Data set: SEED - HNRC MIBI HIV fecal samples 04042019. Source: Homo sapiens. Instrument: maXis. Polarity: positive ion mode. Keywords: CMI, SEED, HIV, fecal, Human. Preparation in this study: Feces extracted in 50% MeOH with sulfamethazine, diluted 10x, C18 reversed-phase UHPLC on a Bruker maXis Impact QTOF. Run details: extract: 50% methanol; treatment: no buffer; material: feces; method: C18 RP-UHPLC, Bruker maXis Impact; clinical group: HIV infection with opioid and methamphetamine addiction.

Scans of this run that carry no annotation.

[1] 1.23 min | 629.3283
194.114(0.09)
236.125(0.16)
290.134(0.10)
291.138(0.04)
308.146(0.16)
326.158(1.00)
327.160(0.20)
328.162(0.03)

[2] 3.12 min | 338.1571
166.124(0.02)
196.097(0.02)
213.118(0.02)
238.037(0.02)
248.125(0.18)
249.129(0.05)
256.052(0.02)
260.130(0.02)
278.136(0.04)
302.138(0.05)
320.143(0.06)
336.205(0.02)
338.157(1.00)

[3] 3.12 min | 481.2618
120.078(0.04)
129.103(0.03)
181.023(0.03)
240.101(0.04)
338.159(0.03)
373.169(0.03)
379.260(0.04)
419.253(0.07)
479.268(0.13)
481.262(1.00)

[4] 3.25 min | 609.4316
111.042(0.31)
130.086(0.39)
158.117(1.00)
277.126(0.36)
296.214(0.44)
609.431(0.80)

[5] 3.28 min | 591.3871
113.058(0.03)
158.116(0.03)
248.127(0.04)
308.146(1.00)
309.149(0.11)
398.288(0.04)
416.301(0.10)
434.310(0.12)
573.377(0.10)
574.378(0.04)
591.385(0.46)

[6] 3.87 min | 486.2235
108.044(0.11)
124.074(0.15)
138.090(0.47)
139.094(0.07)
150.055(0.09)
168.064(0.53)
180.101(0.08)
182.081(0.40)
183.085(0.11)
244.094(0.08)
253.097(0.14)
268.098(0.08)
271.107(0.10)
286.107(0.11)
289.118(0.29)
304.114(0.11)
331.128(0.10)
345.144(1.00)
346.145(0.20)
349.139(0.78)
350.142(0.22)
484.300(0.07)

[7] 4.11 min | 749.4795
83.048(0.10)
115.074(0.05)
127.074(0.08)
398.291(0.03)
416.301(0.07)
434.311(0.10)
435.314(0.03)
573.374(0.21)
574.380(0.06)
591.385(1.00)
592.389(0.37)
593.391(0.07)
749.480(0.57)

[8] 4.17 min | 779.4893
83.048(0.15)
115.073(0.09)
127.075(0.09)
129.104(0.05)
155.070(0.05)
180.101(0.20)
416.302(0.09)
434.312(0.21)
435.307(0.06)
474.226(0.08)
573.378(0.29)
574.382(0.07)
591.388(1.00)
592.389(0.40)
593.386(0.06)
603.387(0.05)
621.397(0.60)
622.399(0.17)
749.480(0.57)
750.480(0.21)
751.483(0.07)
779.491(0.87)

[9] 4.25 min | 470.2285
156.010(0.03)
166.087(0.03)
210.078(0.04)
238.074(0.04)
253.098(0.12)
343.162(0.06)
345.144(1.00)
346.148(0.23)
347.151(0.04)

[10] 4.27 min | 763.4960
83.048(0.09)
113.059(0.12)
115.074(0.05)
127.074(0.09)
158.117(0.03)
172.096(0.10)
398.291(0.03)
416.301(0.07)
434.312(0.09)
587.389(0.23)
588.395(0.08)
605.401(1.00)
606.405(0.35)
607.408(0.08)
763.496(0.59)

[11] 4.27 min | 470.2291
180.101(0.10)
218.116(0.03)
238.085(0.03)
345.144(1.00)
346.147(0.19)

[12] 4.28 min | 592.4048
83.049(0.17)
115.075(0.11)
202.158(0.20)
255.212(0.17)
299.141(0.27)
343.164(0.20)
344.174(0.19)
345.181(0.15)
387.191(0.12)
407.218(0.43)
416.302(0.16)
434.311(1.00)
435.312(0.17)
466.232(0.58)
467.236(0.17)
468.244(0.11)
470.265(0.14)
489.251(0.11)
514.259(0.10)
532.272(0.42)
533.276(0.12)
592.406(0.67)

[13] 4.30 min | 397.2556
166.086(0.05)
166.123(0.03)
182.094(0.05)
186.103(0.03)
192.075(0.04)
397.255(1.00)

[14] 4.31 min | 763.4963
83.048(0.14)
113.059(0.15)
156.010(0.08)
158.118(0.08)
166.085(0.07)
183.022(0.13)
399.192(0.11)
434.308(0.09)
512.203(0.16)
521.270(0.13)
565.260(0.21)
587.387(0.23)
588.394(0.07)
605.401(1.00)
606.404(0.38)
607.407(0.10)
636.278(0.08)
638.293(0.27)
700.373(0.08)
760.399(0.43)
761.403(0.25)
763.495(0.49)

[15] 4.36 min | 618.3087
209.071(0.03)
393.968(0.03)
415.969(0.03)
430.177(0.04)
432.226(0.46)
433.228(0.11)
455.989(0.04)
475.995(0.04)
477.992(0.08)
540.006(0.23)
558.015(0.07)
560.267(0.80)
561.269(0.32)
562.269(0.07)
616.192(0.03)
618.309(1.00)

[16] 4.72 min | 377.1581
98.005(1.00)
99.008(0.07)
100.001(0.06)
107.048(0.10)
120.079(0.06)
138.036(0.17)
140.051(0.09)
155.026(0.45)
156.047(0.19)
160.111(0.05)
169.079(0.13)
187.088(0.14)
192.080(0.32)
193.082(0.08)
195.059(0.06)
204.048(0.05)
207.091(0.13)
213.069(0.13)
241.078(0.05)
266.153(0.33)
284.145(0.13)
377.155(0.07)

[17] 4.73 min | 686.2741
194.116(0.03)
250.105(0.02)
250.159(0.02)
266.101(0.05)
268.117(0.03)
269.124(0.01)
303.171(0.01)
328.116(0.01)
387.187(0.02)
391.184(0.01)
468.254(0.01)
530.234(0.03)
531.242(0.01)
556.210(0.02)
588.357(0.02)
596.244(0.06)
597.243(0.02)
666.369(0.01)
683.247(0.01)
683.763(0.01)
684.273(0.01)
686.272(1.00)

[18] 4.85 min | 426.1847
98.008(0.06)
117.068(0.03)
144.025(0.04)
145.099(0.04)
171.069(0.08)
173.064(0.08)
178.078(0.04)
180.081(0.26)
181.084(0.05)
190.067(0.06)
192.080(0.11)
206.083(0.17)
207.091(1.00)
208.094(0.31)
217.075(0.04)
235.094(0.04)
250.159(0.04)
251.160(0.03)
268.167(0.03)
294.079(0.04)
341.172(0.06)
365.163(0.05)

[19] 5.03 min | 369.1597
91.050(0.03)
98.004(0.47)
98.059(0.04)
99.007(0.03)
107.048(0.05)
117.068(0.10)
120.079(0.06)
125.095(0.03)
140.051(1.00)
141.056(0.07)
142.051(0.05)
143.050(0.03)
171.093(0.16)
197.074(0.32)
198.079(0.11)
250.163(0.04)
266.151(0.14)
267.153(0.03)
268.147(0.04)
301.183(0.04)
363.148(0.08)
367.243(0.72)

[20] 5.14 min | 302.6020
98.973(0.05)
153.068(0.04)
156.010(0.11)
169.016(0.05)
181.064(0.13)
182.071(0.42)
183.074(0.04)
195.971(0.04)
213.984(0.04)
217.040(1.00)
218.043(0.11)
219.038(0.20)
267.048(0.03)

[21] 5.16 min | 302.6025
153.068(0.03)
156.010(0.08)
169.016(0.03)
181.064(0.21)
182.071(0.47)
183.074(0.05)
195.974(0.03)
213.983(0.03)
217.040(1.00)
218.043(0.14)
219.037(0.20)

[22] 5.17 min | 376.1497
70.994(0.07)
98.004(0.60)
105.069(0.05)
117.068(0.08)
120.081(0.05)
126.036(0.31)
127.041(0.04)
132.080(0.04)
146.095(0.05)
156.010(0.11)
157.079(0.07)
170.026(1.00)
171.028(0.10)
183.058(0.26)
201.068(0.19)
202.066(0.04)
227.048(0.24)
250.157(0.28)
251.162(0.06)
254.132(0.05)
268.170(0.05)
347.157(0.05)

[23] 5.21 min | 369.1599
70.993(0.03)
91.053(0.04)
98.005(0.60)
117.069(0.06)
120.079(0.04)
126.035(0.07)
155.027(0.07)
156.046(1.00)
157.049(0.11)
158.041(0.04)
169.079(0.03)
187.088(0.18)
188.091(0.03)
213.068(0.41)
214.071(0.06)
250.157(0.23)
251.162(0.08)
268.167(0.07)
284.141(0.11)

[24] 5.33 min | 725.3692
102.053(0.09)
140.051(0.27)
171.093(0.50)
172.097(0.05)
180.100(0.08)
195.060(0.09)
197.073(0.67)
207.093(0.06)
250.157(0.18)
252.170(0.06)
254.130(0.05)
266.130(0.06)
268.147(1.00)
269.149(0.19)
270.144(0.06)
294.123(0.05)
296.141(0.39)
297.144(0.09)
311.174(0.17)
383.231(0.12)
430.233(0.62)
431.235(0.13)

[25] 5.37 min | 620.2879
167.117(1.00)
168.120(0.10)
195.112(0.37)
196.114(0.05)
264.115(0.17)
393.970(0.04)
475.993(0.03)
477.989(0.06)
540.005(0.16)
558.015(0.05)

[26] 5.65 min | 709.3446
140.052(0.31)
157.078(0.15)
171.094(0.23)
183.057(0.54)
197.073(0.27)
233.035(1.00)
235.033(0.27)
250.158(0.30)
254.131(0.18)
268.146(0.40)
282.126(0.18)
296.141(0.18)
309.257(0.44)
319.072(0.65)
321.069(0.20)
355.262(0.55)
356.264(0.15)
373.272(0.52)
374.277(0.14)
391.283(0.14)
396.191(0.14)
426.183(0.34)

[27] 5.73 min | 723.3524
140.051(0.27)
169.078(0.05)
171.094(0.58)
172.096(0.05)
197.073(0.60)
198.076(0.06)
266.130(0.09)
268.147(1.00)
269.149(0.15)
270.147(0.05)
294.124(0.04)
296.141(0.53)
297.144(0.10)
335.219(0.04)
410.206(0.17)
411.210(0.05)
573.213(0.03)

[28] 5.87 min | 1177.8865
339.267(0.10)
357.278(1.00)
358.281(0.44)
359.284(0.06)
375.288(0.32)
376.292(0.08)
393.299(0.04)
767.581(0.05)
785.592(0.27)
786.595(0.15)
787.599(0.04)

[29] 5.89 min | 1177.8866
339.268(0.07)
357.278(1.00)
358.281(0.28)
359.284(0.03)
375.288(0.19)
376.292(0.05)
767.581(0.03)
785.592(0.15)
786.595(0.08)

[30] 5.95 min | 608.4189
140.052(0.16)
171.094(0.23)
197.073(0.37)
198.077(0.04)
215.178(0.05)
221.154(0.04)
268.146(0.39)
269.149(0.07)
275.201(0.04)
296.142(0.13)
339.267(0.05)
357.278(1.00)
358.281(0.27)
359.283(0.05)
413.236(0.10)
429.230(0.09)
431.246(0.51)
432.247(0.12)
447.241(0.08)
449.256(0.36)
450.260(0.09)
467.267(0.05)

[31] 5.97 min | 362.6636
98.005(0.41)
117.069(0.05)
120.079(0.04)
140.052(1.00)
141.055(0.08)
142.048(0.04)
171.094(0.16)
197.073(0.36)
198.076(0.04)
250.158(0.21)
251.161(0.04)
268.148(0.08)

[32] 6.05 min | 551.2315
67.051(0.08)
69.032(0.24)
98.004(0.41)
108.044(0.08)
113.059(0.29)
156.010(1.00)
157.011(0.11)
169.079(0.16)
171.093(0.11)
188.049(0.07)
202.163(0.06)
208.093(0.06)
233.132(0.11)
241.097(0.28)
250.156(0.32)
251.164(0.08)
347.156(0.24)
392.197(0.49)
393.203(0.15)
408.174(0.06)
409.174(0.06)
489.235(0.06)

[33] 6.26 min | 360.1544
70.995(0.07)
98.005(0.38)
140.051(1.00)
141.055(0.08)
142.045(0.11)
171.094(0.11)
197.072(0.36)
198.078(0.04)
268.152(0.12)

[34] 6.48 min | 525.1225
125.014(0.76)
127.012(0.15)
151.030(0.12)
163.029(0.15)
177.047(0.10)
191.061(1.00)
192.064(0.12)
193.058(0.36)
214.032(0.19)
226.031(0.40)
228.045(0.23)
242.025(0.09)
252.047(0.11)
349.124(0.26)
350.123(0.10)
351.118(0.13)
380.086(0.15)
381.090(0.14)
404.086(0.73)
405.086(0.29)
406.085(0.32)
432.081(0.11)

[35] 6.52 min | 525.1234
125.014(0.37)
151.032(0.09)
163.029(0.08)
177.045(0.14)
184.070(0.10)
191.061(1.00)
192.064(0.21)
193.057(0.20)
211.098(0.08)
214.031(0.12)
226.032(0.37)
227.034(0.08)
228.048(0.21)
255.010(0.09)
266.062(0.12)
279.065(0.09)
349.123(0.24)
404.087(0.57)
405.089(0.13)
406.089(0.17)
408.100(0.08)
477.295(0.14)

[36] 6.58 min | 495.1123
115.051(0.03)
125.014(0.10)
151.029(0.03)
159.026(0.03)
186.035(0.03)
191.058(0.04)
214.031(0.55)
215.035(0.07)
216.026(0.05)
238.032(0.06)
240.046(0.07)
420.082(1.00)
421.082(0.33)
422.077(0.37)
423.079(0.09)
438.092(0.60)
439.096(0.17)
440.088(0.24)
441.091(0.05)
493.313(0.26)
495.115(0.03)

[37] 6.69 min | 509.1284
212.052(0.03)
226.031(0.22)
294.094(0.15)
388.092(0.08)
406.102(1.00)
407.105(0.29)
408.099(0.35)
409.102(0.08)
434.096(0.04)

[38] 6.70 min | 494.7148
98.005(0.08)
117.068(0.05)
119.084(0.04)
120.079(0.03)
140.052(1.00)
141.054(0.07)
142.046(0.07)
171.094(0.59)
172.098(0.09)
189.161(0.04)
197.075(0.21)
198.076(0.03)
203.181(0.04)
250.161(0.07)
251.162(0.04)
268.146(0.11)
269.151(0.05)
343.215(0.03)

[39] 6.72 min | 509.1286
212.052(0.03)
226.031(0.24)
227.034(0.04)
294.094(0.15)
295.098(0.03)
388.091(0.09)
390.088(0.03)
406.102(1.00)
407.105(0.29)
408.100(0.33)
409.102(0.08)
434.096(0.04)

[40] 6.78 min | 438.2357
140.051(1.00)
141.054(0.05)
142.047(0.07)
171.094(0.30)
172.097(0.04)
197.073(0.56)
198.075(0.09)
250.159(0.12)
268.147(0.20)
269.150(0.04)
285.197(0.03)
397.239(0.04)
415.249(0.05)

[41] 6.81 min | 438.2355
120.080(0.04)
138.037(0.05)
140.052(1.00)
141.053(0.09)
142.047(0.05)
171.094(0.26)
197.073(0.50)
198.076(0.07)
199.068(0.04)
250.158(0.12)
268.147(0.21)
269.147(0.05)
397.240(0.09)
415.251(0.10)
433.262(0.06)

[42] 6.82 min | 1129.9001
149.132(0.03)
163.148(0.03)
169.121(0.03)
323.271(0.04)
341.282(0.14)
342.286(0.04)
359.293(1.00)
360.296(0.25)
361.299(0.03)

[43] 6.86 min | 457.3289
165.089(0.18)
166.092(0.03)
175.148(0.02)
397.239(0.27)
398.243(0.04)
415.249(0.25)
416.255(0.07)
433.262(0.20)
434.257(0.04)
451.276(0.09)
455.312(0.28)
457.328(1.00)

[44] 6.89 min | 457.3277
123.115(0.03)
165.090(0.04)
335.183(0.02)
341.215(0.03)
397.240(0.10)
398.244(0.03)
413.242(0.03)
415.254(0.09)
433.252(0.05)
434.275(0.04)
449.254(0.02)
451.273(0.06)
455.312(0.47)
457.328(1.00)

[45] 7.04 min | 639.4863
321.209(0.27)
322.214(0.06)
339.219(1.00)
340.223(0.18)
341.208(0.04)
345.236(0.04)
357.230(0.66)
358.233(0.13)
375.241(0.12)
376.244(0.03)
637.465(0.06)
639.484(0.22)

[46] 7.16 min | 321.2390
125.028(0.05)
321.238(1.00)

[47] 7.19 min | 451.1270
154.123(0.03)
163.034(0.03)
276.194(0.04)
355.217(0.02)
419.102(0.06)
449.299(0.02)
451.127(1.00)

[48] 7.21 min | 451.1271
133.097(0.06)
154.123(0.05)
337.204(0.08)
355.214(0.07)
395.165(0.04)
395.225(0.04)
413.235(0.07)
419.104(0.04)
431.242(0.04)
449.285(0.05)
451.126(1.00)

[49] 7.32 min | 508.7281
98.004(0.08)
140.052(1.00)
141.055(0.11)
171.094(0.40)
172.098(0.07)
197.073(0.33)
250.152(0.07)
268.146(0.17)
490.162(0.05)

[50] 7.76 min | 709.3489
213.162(0.04)
233.035(0.13)
235.032(0.04)
245.152(0.06)
247.169(0.04)
319.072(0.13)
319.242(0.05)
321.069(0.04)
337.251(0.10)
355.262(1.00)
356.264(0.26)

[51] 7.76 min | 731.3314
341.050(0.04)
413.265(1.00)
414.268(0.27)
415.270(0.03)
431.272(0.05)
731.331(0.85)

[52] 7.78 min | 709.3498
199.146(0.05)
213.162(0.06)
227.141(0.03)
227.181(0.03)
233.035(0.19)
234.038(0.03)
235.032(0.03)
245.152(0.07)
247.168(0.05)
261.183(0.03)
319.072(0.15)
319.239(0.06)
320.243(0.03)
321.070(0.05)
337.251(0.11)
355.262(1.00)
356.265(0.28)
357.271(0.03)
673.327(0.03)

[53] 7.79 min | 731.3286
133.084(0.04)
177.109(0.04)
341.051(0.05)
413.266(1.00)
414.269(0.28)
415.267(0.04)
431.274(0.05)
731.329(0.77)

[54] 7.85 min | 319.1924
110.975(0.05)
161.062(0.06)
221.083(0.06)
319.194(1.00)

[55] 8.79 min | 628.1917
73.045(0.11)
149.042(0.10)
207.031(0.18)
223.063(0.50)
224.065(0.14)
225.041(0.12)
266.999(0.32)
267.998(0.10)
281.052(0.20)
282.047(0.13)
285.008(0.33)
286.013(0.09)
287.007(0.08)
299.061(0.35)
341.011(0.16)
342.015(0.08)
355.068(1.00)
356.065(0.40)
357.065(0.23)
359.028(0.21)
371.101(0.16)
373.092(0.08)

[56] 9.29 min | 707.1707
184.074(0.09)
184.888(0.03)
194.999(0.02)
284.822(0.03)
355.072(0.04)
357.066(0.02)
447.712(0.02)
534.517(0.05)
566.551(0.03)
707.168(1.00)

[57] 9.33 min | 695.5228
190.900(0.06)
395.250(0.05)
522.520(0.14)
523.528(0.05)
551.516(0.05)
695.523(1.00)

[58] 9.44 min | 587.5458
107.968(0.02)
184.888(0.03)
206.893(0.02)
368.382(0.02)
558.005(0.02)
587.549(1.00)

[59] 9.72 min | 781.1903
147.065(0.03)
216.924(0.02)
226.952(0.02)
266.993(0.02)
281.050(0.02)
284.818(0.03)
342.771(0.02)
355.067(0.08)
356.067(0.03)
357.075(0.03)
359.029(0.02)
361.024(0.03)
373.093(0.02)
402.730(0.02)
430.334(0.02)
447.116(0.02)
781.187(1.00)

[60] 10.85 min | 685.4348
158.965(0.01)
216.918(0.02)
218.916(0.01)
685.436(1.00)

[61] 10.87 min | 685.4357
685.437(1.00)

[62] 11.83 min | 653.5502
82.944(0.05)
90.976(0.05)
158.963(0.07)
216.922(0.08)
226.952(0.09)
287.193(0.52)
288.197(0.10)
411.319(0.06)
653.545(1.00)
